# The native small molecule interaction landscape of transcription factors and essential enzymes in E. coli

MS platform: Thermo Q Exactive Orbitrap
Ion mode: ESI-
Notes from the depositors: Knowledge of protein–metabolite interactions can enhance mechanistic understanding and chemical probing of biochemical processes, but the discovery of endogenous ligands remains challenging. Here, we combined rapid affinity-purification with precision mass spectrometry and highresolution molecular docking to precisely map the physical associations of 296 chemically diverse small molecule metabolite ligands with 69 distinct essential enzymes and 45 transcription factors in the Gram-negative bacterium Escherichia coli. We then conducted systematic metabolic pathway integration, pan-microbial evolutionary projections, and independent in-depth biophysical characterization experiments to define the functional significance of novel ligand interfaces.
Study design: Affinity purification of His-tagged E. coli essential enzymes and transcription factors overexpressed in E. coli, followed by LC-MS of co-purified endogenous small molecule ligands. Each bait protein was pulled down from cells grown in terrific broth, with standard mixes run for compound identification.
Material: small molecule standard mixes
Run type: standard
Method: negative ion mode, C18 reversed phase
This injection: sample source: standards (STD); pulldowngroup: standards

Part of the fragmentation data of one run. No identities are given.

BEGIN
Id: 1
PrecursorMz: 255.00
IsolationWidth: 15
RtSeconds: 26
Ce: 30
#M/Z, INTENSITY
146.96, 1000
232.95, 614
174.95, 565
102.99, 542
130.98, 521
118.96, 392
204.95, 379
220.93, 351
227.96, 235
192.93, 180
176.96, 141
248.92, 125
233.95, 110
164.94, 84
END

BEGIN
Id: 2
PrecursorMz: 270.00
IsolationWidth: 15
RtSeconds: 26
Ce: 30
#M/Z, INTENSITY
146.96, 1000
174.96, 551
118.96, 320
248.92, 207
220.93, 131
130.98, 121
192.93, 101
158.98, 79
END

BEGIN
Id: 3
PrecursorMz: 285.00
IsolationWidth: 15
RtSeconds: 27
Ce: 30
#M/Z, INTENSITY
146.96, 1000
174.96, 783
130.98, 609
158.98, 277
118.96, 187
102.99, 142
132.98, 112
131.98, 80
120.96, 55
160.98, 53
220.93, 47
244.01, 46
159.98, 45
147.96, 44
END

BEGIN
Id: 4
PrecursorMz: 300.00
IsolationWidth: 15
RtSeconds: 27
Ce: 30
#M/Z, INTENSITY
146.96, 1000
174.95, 752
118.96, 156
259.99, 61
END

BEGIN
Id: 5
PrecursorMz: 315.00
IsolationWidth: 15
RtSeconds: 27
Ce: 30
#M/Z, INTENSITY
146.96, 1000
174.96, 418
150.95, 344
118.96, 272
188.97, 198
236.91, 191
160.98, 149
286.99, 149
178.95, 149
185.03, 125
290.94, 124
229.00, 115
314.99, 109
274.00, 108
END

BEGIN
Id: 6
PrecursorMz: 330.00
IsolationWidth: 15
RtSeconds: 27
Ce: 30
#M/Z, INTENSITY
201.01, 1000
278.92, 860
306.91, 859
146.96, 672
229.00, 604
250.92, 515
172.98, 476
174.96, 395
204.95, 312
200.97, 301
118.97, 288
176.96, 267
302.97, 258
308.91, 242
END

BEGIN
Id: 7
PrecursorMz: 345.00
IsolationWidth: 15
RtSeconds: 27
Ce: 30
#M/Z, INTENSITY
146.96, 1000
310.92, 539
220.93, 516
266.93, 500
180.96, 464
174.96, 366
201.01, 320
262.94, 316
185.03, 298
290.94, 257
118.96, 252
229.00, 239
312.92, 195
282.93, 192
END

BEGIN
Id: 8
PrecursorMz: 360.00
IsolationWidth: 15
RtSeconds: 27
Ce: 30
#M/Z, INTENSITY
201.01, 1000
146.96, 898
278.92, 734
306.91, 686
229.00, 612
334.91, 545
204.95, 520
206.95, 473
174.96, 440
264.90, 402
118.97, 377
232.95, 291
250.92, 280
326.90, 242
END

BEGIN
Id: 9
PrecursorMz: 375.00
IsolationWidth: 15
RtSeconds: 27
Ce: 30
#M/Z, INTENSITY
146.96, 1000
294.90, 812
174.95, 713
266.90, 675
220.93, 524
322.89, 512
350.89, 433
130.98, 384
118.96, 370
248.92, 360
192.93, 307
102.99, 231
222.92, 230
216.02, 206
END

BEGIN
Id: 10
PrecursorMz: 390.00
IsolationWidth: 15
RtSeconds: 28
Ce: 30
#M/Z, INTENSITY
146.96, 1000
174.95, 754
232.95, 549
130.98, 352
260.94, 343
204.95, 254
102.99, 249
118.96, 173
276.92, 151
259.99, 117
278.92, 112
132.98, 105
248.92, 101
306.92, 87
END

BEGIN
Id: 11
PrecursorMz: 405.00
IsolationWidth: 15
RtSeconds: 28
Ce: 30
#M/Z, INTENSITY
146.96, 1000
174.95, 637
276.92, 269
118.96, 255
248.92, 187
220.93, 159
222.99, 114
130.98, 87
294.90, 69
158.98, 64
382.86, 54
192.93, 51
148.96, 50
266.90, 48
END

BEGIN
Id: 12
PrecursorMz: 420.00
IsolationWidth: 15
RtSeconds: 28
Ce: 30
#M/Z, INTENSITY
146.96, 1000
174.95, 979
130.98, 172
118.96, 166
366.88, 144
304.92, 117
158.98, 110
394.87, 71
181.99, 61
288.94, 60
356.90, 52
216.02, 51
132.98, 42
322.89, 41
END

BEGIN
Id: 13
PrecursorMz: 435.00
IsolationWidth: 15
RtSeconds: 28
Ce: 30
#M/Z, INTENSITY
146.96, 1000
174.95, 818
304.91, 129
259.99, 113
118.97, 109
354.86, 95
382.86, 95
410.85, 77
264.90, 74
310.87, 52
181.99, 41
236.91, 40
END

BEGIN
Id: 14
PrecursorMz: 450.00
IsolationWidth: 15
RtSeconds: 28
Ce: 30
#M/Z, INTENSITY
146.96, 1000
174.95, 721
118.97, 355
149.02, 214
403.96, 170
201.01, 149
220.93, 146
130.98, 128
366.60, 123
229.00, 119
169.82, 117
329.71, 112
204.21, 110
88.28, 105
END

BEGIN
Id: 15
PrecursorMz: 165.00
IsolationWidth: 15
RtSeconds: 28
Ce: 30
#M/Z, INTENSITY
130.98, 1000
102.99, 867
79.96, 495
132.98, 348
118.97, 188
104.99, 182
131.98, 160
103.99, 135
108.04, 134
146.96, 97
86.99, 83
154.95, 70
136.93, 67
68.99, 67
END

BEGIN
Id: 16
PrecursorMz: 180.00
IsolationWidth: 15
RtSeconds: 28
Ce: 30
#M/Z, INTENSITY
146.96, 1000
118.96, 524
98.02, 198
105.96, 196
59.01, 152
61.97, 119
128.03, 115
71.01, 103
89.02, 86
174.95, 81
176.04, 71
177.04, 68
84.04, 54
129.02, 44
END

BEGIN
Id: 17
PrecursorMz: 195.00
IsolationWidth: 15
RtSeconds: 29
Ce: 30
#M/Z, INTENSITY
119.05, 1000
144.04, 881
146.06, 429
172.98, 377
160.98, 347
160.04, 251
189.09, 206
118.96, 206
151.02, 166
147.04, 139
128.07, 134
172.01, 132
75.01, 104
164.94, 99
END

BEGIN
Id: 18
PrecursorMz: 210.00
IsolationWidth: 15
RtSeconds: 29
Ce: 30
#M/Z, INTENSITY
79.96, 1000
180.96, 562
80.96, 483
132.04, 309
177.04, 108
150.03, 108
181.97, 100
194.02, 96
166.03, 96
182.96, 96
164.02, 95
118.96, 90
185.03, 89
162.05, 79
END

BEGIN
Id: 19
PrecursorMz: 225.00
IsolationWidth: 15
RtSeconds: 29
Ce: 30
#M/Z, INTENSITY
196.94, 1000
201.01, 448
178.93, 307
204.95, 169
118.96, 167
172.98, 139
192.93, 123
224.94, 111
90.97, 102
134.94, 100
146.96, 96
164.94, 81
182.95, 75
102.99, 73
END

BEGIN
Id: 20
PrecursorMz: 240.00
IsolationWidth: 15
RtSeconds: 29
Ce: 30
#M/Z, INTENSITY
102.99, 1000
204.95, 759
130.98, 747
114.05, 529
216.97, 517
176.96, 463
146.96, 427
216.02, 362
74.99, 326
187.99, 321
188.97, 317
118.96, 312
205.95, 268
206.95, 247
END

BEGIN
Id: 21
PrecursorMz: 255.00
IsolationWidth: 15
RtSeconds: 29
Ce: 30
#M/Z, INTENSITY
146.96, 1000
118.96, 957
102.99, 729
232.95, 671
130.98, 584
174.96, 513
220.93, 450
204.95, 369
145.00, 200
234.01, 197
192.93, 196
172.99, 191
187.99, 161
191.02, 156
END

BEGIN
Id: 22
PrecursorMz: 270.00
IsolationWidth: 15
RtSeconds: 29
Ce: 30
#M/Z, INTENSITY
146.96, 1000
174.95, 561
160.98, 378
118.96, 373
188.97, 343
248.92, 239
220.93, 140
130.98, 136
59.01, 131
192.93, 86
158.98, 83
163.02, 77
181.99, 60
199.99, 52
END

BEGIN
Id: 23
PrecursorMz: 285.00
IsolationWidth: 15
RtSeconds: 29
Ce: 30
#M/Z, INTENSITY
146.96, 1000
174.96, 475
130.98, 356
118.96, 290
158.98, 177
181.99, 169
222.99, 163
246.03, 88
195.00, 81
149.02, 81
102.99, 72
132.98, 66
218.03, 60
131.98, 54
END

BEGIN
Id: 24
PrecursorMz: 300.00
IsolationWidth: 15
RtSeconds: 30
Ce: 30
#M/Z, INTENSITY
146.96, 1000
174.96, 777
181.99, 203
118.96, 164
262.00, 100
164.92, 66
136.92, 54
234.01, 41
END

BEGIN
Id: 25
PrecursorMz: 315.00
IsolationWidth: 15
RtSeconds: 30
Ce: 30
#M/Z, INTENSITY
181.99, 1000
262.00, 315
160.98, 227
188.97, 202
234.01, 173
146.96, 133
274.00, 117
174.96, 81
178.05, 79
134.06, 72
182.99, 67
118.96, 56
183.99, 55
248.92, 46
END

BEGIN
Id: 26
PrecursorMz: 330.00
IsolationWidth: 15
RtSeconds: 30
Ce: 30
#M/Z, INTENSITY
212.00, 1000
201.01, 792
79.96, 732
177.00, 671
205.00, 475
204.95, 425
80.96, 422
278.92, 401
196.94, 365
306.91, 364
262.94, 349
181.99, 311
243.02, 262
146.96, 253
END

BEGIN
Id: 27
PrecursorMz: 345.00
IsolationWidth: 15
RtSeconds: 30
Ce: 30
#M/Z, INTENSITY
164.92, 1000
79.96, 587
212.00, 519
136.92, 497
80.96, 349
220.98, 329
192.98, 301
146.96, 261
220.93, 253
218.03, 185
195.00, 183
180.96, 182
295.95, 167
132.04, 160
END

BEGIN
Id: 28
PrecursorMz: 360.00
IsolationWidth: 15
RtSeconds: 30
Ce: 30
#M/Z, INTENSITY
234.01, 1000
146.96, 884
204.95, 744
181.99, 734
306.91, 650
201.01, 640
262.00, 604
278.92, 541
232.95, 534
174.95, 500
192.98, 446
130.98, 445
334.91, 411
118.96, 390
END

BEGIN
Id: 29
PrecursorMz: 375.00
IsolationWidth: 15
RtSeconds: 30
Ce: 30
#M/Z, INTENSITY
146.96, 1000
248.92, 657
220.93, 608
118.96, 525
174.96, 496
266.90, 443
294.90, 429
218.03, 412
192.93, 389
350.89, 328
246.03, 280
130.98, 266
181.99, 263
102.99, 259
END

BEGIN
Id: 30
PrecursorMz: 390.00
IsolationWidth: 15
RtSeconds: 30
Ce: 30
#M/Z, INTENSITY
146.96, 1000
174.96, 764
130.98, 456
181.99, 370
232.95, 369
234.01, 339
262.00, 330
260.94, 316
118.96, 270
204.95, 207
102.99, 205
244.00, 161
158.98, 125
159.99, 112
END
